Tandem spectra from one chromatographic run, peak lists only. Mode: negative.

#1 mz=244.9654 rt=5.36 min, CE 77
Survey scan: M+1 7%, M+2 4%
(107.2183 : 62),(106.3302 : 57),(99.9324 : 59),(94.5992 : 56),(59.0139 : 999),(52.7578 : 61).

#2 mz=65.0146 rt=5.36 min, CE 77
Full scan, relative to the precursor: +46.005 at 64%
(65.0147 : 999),(49.1526 : 50).

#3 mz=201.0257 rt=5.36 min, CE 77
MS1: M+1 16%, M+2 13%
(121.3217 : 98),(94.4133 : 77),(61.9884 : 428),(59.0139 : 999),(53.3053 : 70).

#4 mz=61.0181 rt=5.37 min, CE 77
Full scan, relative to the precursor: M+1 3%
(61.0182 : 999).

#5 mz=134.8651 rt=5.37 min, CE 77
(134.9087 : 6),(134.8934 : 13),(134.8657 : 999).

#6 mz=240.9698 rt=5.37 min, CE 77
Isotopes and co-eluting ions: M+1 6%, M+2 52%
(103.9144 : 26),(82.8746 : 21),(73.0882 : 24),(61.9884 : 40),(59.0139 : 999),(54.9870 : 24).

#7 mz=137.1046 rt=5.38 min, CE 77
(137.1047 : 999),(90.0959 : 10).

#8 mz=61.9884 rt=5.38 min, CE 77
(61.9885 : 999),(45.9935 : 86).

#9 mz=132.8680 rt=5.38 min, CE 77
(132.8681 : 999),(132.8416 : 10).

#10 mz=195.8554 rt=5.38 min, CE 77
(195.8561 : 25),(61.9884 : 999),(53.0763 : 11),(45.9935 : 28).

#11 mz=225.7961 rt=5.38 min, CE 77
(225.7969 : 203),(127.8978 : 249),(125.9000 : 999),(123.9024 : 269),(61.9887 : 72),(52.0664 : 29).

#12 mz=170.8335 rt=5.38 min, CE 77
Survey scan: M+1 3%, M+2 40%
(170.8334 : 999),(106.1303 : 87),(94.4725 : 80),(77.4978 : 86).

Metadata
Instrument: Thermo Orbitrap Exploris 240
Run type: pooled QC
Sample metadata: material: Bacterial cells
Project: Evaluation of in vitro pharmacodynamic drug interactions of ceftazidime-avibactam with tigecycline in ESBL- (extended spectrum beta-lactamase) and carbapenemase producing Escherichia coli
